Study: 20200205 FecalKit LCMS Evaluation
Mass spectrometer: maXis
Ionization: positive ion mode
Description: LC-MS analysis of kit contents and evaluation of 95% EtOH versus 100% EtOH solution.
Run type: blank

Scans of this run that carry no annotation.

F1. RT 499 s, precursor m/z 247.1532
strong (>30%): 124.0614
medium (5-30%): 125.0667 148.0648 165.0904 247.1539
weak (<5%): 189.0906

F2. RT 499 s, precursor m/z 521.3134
strong (>30%): 521.3149
medium (5-30%): 505.4681
weak (<5%): 82.9127 109.0752 298.3292 389.1849 454.7873 464.2610 519.3745 519.4616

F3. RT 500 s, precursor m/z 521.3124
strong (>30%): 521.3116
medium (5-30%): 81.0404 191.1573 197.0650 226.9410 239.1501 351.8135 479.7528 519.2537 519.3173

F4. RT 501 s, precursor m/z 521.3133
strong (>30%): 521.3138
medium (5-30%): 123.0537 185.0301 250.0919 282.0367 364.1653 437.9301 491.2721 519.2527 519.3707

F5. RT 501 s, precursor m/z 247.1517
strong (>30%): 124.0615
medium (5-30%): 125.0651 148.0636 247.1519

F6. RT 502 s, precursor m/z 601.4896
strong (>30%): 178.9799 601.4851
medium (5-30%): 79.0256 164.9677 179.9807 194.9785 196.9906 452.9546 598.4583 599.2864

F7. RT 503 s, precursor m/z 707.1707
strong (>30%): 707.1711
medium (5-30%): 124.0600 184.8705 272.9671 342.7462 358.0618 373.0933 383.1371 668.9460 705.5507

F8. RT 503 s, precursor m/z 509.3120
strong (>30%): 509.3132
medium (5-30%): 140.8643 215.1172 231.1443 261.0571 323.9800 342.7679 369.1505 371.1534 492.4507

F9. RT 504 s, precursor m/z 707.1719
strong (>30%): 707.1702
medium (5-30%): 372.0919
weak (<5%): 236.1488 358.0576 373.0922 430.0755 602.1425 650.3738 703.5617 705.5628

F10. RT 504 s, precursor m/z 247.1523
strong (>30%): 124.0613
medium (5-30%): 125.0645 148.0659 247.1514

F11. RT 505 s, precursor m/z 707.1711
strong (>30%): 707.1722
weak (<5%): 207.0138 299.0708 301.0470 357.0581 359.0334 367.1486 372.0949 373.0887 431.0756

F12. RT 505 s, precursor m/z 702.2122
strong (>30%): 207.0153 281.0367 355.0622 371.0914 373.0865 429.0810 445.1136 446.1136
medium (5-30%): 223.0471 372.0852
